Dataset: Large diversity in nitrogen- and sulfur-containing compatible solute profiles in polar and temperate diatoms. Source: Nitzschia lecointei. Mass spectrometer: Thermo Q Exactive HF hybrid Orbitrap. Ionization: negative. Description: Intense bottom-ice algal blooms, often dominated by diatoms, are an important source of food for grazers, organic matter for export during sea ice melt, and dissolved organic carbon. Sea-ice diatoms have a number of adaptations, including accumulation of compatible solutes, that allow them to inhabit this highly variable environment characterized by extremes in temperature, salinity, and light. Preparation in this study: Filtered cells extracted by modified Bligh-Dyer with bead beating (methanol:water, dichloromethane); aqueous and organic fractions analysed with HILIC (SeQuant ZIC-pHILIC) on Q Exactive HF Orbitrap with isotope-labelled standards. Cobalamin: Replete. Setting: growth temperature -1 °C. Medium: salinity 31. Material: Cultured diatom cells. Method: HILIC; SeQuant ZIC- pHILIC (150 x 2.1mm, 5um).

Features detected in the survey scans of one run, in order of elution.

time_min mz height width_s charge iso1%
10.36 80.011 9.9e4 4 - -
10.37 65.997 2.1e5 7 - -
10.37 191.056 1.0e5 11 - -
10.39 196.074 2.4e5 12 - -
10.39 294.992 1.1e5 12 - -
10.39 127.025 9.0e4 10 - -
10.40 61.011 1.6e5 13 - -
10.40 129.055 7.3e4 6 - -
10.42 61.115 5.5e5 50 - -
10.42 378.108 2.0e5 9 - -
10.42 61.998 2.0e5 15 - -
10.42 389.131 1.3e5 12 - -
10.43 204.051 1.9e5 10 - -
10.45 382.133 5.1e5 10 - -
10.45 61.027 3.3e5 8 - -
10.45 347.096 2.8e5 9 - -
10.45 157.123 2.3e5 8 - -
10.45 117.018 1.4e5 14 - -
10.45 299.099 1.3e5 6 - -
10.45 269.065 9.8e4 5 - -
10.45 283.637 9.7e4 10 - -
10.46 316.089 4.6e5 11 - -
10.46 529.176 2.7e5 7 - -
10.46 87.019 1.1e5 8 - -
10.46 172.024 8.9e4 8 - -
10.48 79.956 1.8e5 10 - -
10.48 130.027 1.2e5 13 - -
10.49 372.152 6.6e5 13 - -
10.49 166.043 1.5e5 14 - -
10.49 154.017 1.1e5 29 - -
10.51 125.899 1.9e5 20 - -
10.51 291.040 1.3e5 10 - -
10.52 198.078 1.2e5 12 - -
10.52 144.056 1.1e5 23 - -
10.52 143.071 7.8e4 8 - -
10.54 451.144 3.2e5 8 - -
10.54 226.054 3.0e5 68 - -
10.54 60.974 1.6e5 24 - -
10.54 228.070 6.9e4 7 - -
10.55 337.907 5.1e5 62 - -
10.55 429.162 3.1e5 9 - -
10.55 295.049 3.1e5 14 - -
10.55 488.236 9.9e4 6 - -
10.57 373.155 1.0e5 8 - -
10.58 121.028 4.4e5 37 - -
10.58 373.112 3.7e5 10 - -
10.60 129.018 4.4e5 26 - -
10.60 77.968 3.0e5 29 - -
10.60 373.027 1.9e5 13 - -
10.60 164.035 1.9e5 28 - -
10.60 177.078 9.8e4 10 - -
10.61 114.935 3.0e5 7 - -
10.61 410.204 2.3e5 8 - -
10.61 143.034 1.3e5 12 - -
10.62 145.051 6.0e5 4 - -
10.62 82.040 3.8e5 6 - -
10.62 101.060 1.2e5 5 - -
10.62 146.071 1.2e5 11 - -
10.62 355.017 1.2e5 10 - -
10.62 219.176 7.6e4 9 - -
10.64 61.027 3.0e5 20 - -
10.64 292.017 2.3e5 13 - -
10.64 74.024 2.3e5 30 - -
10.64 404.560 1.8e5 14 - -
10.64 99.019 1.8e5 10 - -
10.64 115.039 1.8e5 91 - -
10.64 136.936 1.3e5 29 - -
10.65 191.038 2.7e5 12 - -
10.65 269.016 1.6e5 13 - -
10.65 95.975 1.5e5 41 - -
10.67 197.043 5.3e5 16 - -
10.67 208.934 4.7e5 21 - -
10.67 78.966 3.3e5 26 - -
10.67 174.962 2.2e5 22 - -
10.67 195.905 1.9e5 30 - -
10.67 170.996 1.4e5 11 - -
10.67 112.984 1.3e5 14 - -
10.70 233.924 2.7e5 16 - -
10.70 102.055 1.5e5 66 - -
10.70 72.992 1.3e5 51 - -
10.72 310.903 6.5e5 19 - -
10.72 96.984 3.0e5 25 - -
10.72 210.931 2.6e5 14 - -
10.72 288.909 1.6e5 8 - -
10.72 311.169 1.2e5 15 - -
10.73 292.892 5.8e5 17 - -
10.73 155.946 5.7e5 15 - -
10.73 114.935 3.0e5 4 - -
10.73 234.922 1.9e5 19 - -
10.73 272.884 1.7e5 28 - -
10.73 370.869 1.3e5 12 - -
10.75 156.943 3.8e5 23 - -
10.75 286.912 2.2e5 17 - -
10.75 316.163 1.6e5 12 - -
10.75 107.024 1.5e5 8 - -
10.76 117.928 1.8e5 42 - -
10.76 61.998 1.7e5 7 - -
10.76 293.891 1.4e5 14 - -
10.76 284.268 1.3e5 28 - -
10.76 88.003 1.2e5 5 - -
